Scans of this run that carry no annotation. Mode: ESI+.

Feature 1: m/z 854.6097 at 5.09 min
strong (>30%): 854.606 836.601 796.547
medium (5-30%): 823.450 778.594 751.510 671.457 184.074
weak (<5%): 836.401 819.599 798.563 795.505 794.500 780.573 780.537 778.561 697.524 675.560 550.366 185.076

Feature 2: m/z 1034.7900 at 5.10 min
strong (>30%): 846.558 697.524 697.510 644.290 643.302
medium (5-30%): 1004.456 872.575 848.583 848.565 847.556 514.451 413.273
weak (<5%): 698.512

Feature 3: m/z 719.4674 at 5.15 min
strong (>30%): 719.471 702.444 219.174 184.073
medium (5-30%): 496.282
weak (<5%): 683.546

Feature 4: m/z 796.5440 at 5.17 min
strong (>30%): 796.549
medium (5-30%): 778.573 184.071
weak (<5%): 737.468 723.521 679.501 637.512 621.298 613.481 540.491

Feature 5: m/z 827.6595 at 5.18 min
strong (>30%): 809.584
medium (5-30%): 184.073
weak (<5%): 185.076

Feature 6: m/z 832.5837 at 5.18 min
strong (>30%): 832.578
medium (5-30%): 773.503 701.554 184.072
weak (<5%): 814.617 814.578 797.564 774.559 756.584 723.536 687.473 649.550 649.513

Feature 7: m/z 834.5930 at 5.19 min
strong (>30%): 834.585 816.584
medium (5-30%): 775.505 492.475 184.072
weak (<5%): 817.501 776.583 776.514 723.543 703.565 701.555 651.519 651.490 510.488 474.468 264.265 236.235

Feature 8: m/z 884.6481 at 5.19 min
strong (>30%): 884.640 826.593 808.583
medium (5-30%): 184.073

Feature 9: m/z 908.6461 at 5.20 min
strong (>30%): 908.645 850.592 832.581
medium (5-30%): 184.072
weak (<5%): 723.549 701.554

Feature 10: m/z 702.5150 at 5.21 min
strong (>30%): 185.075 184.072
medium (5-30%): 684.549 125.000
weak (<5%): 700.310 86.098

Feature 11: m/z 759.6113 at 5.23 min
strong (>30%): 701.556
medium (5-30%): 759.609 184.073

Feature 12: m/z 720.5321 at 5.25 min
strong (>30%): 720.531
medium (5-30%): 621.342 518.494 184.071
weak (<5%): 691.492 690.993 680.421 579.523 500.480 461.787 415.158 346.011 280.264 262.251 185.074

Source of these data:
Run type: pooled QC
Dataset: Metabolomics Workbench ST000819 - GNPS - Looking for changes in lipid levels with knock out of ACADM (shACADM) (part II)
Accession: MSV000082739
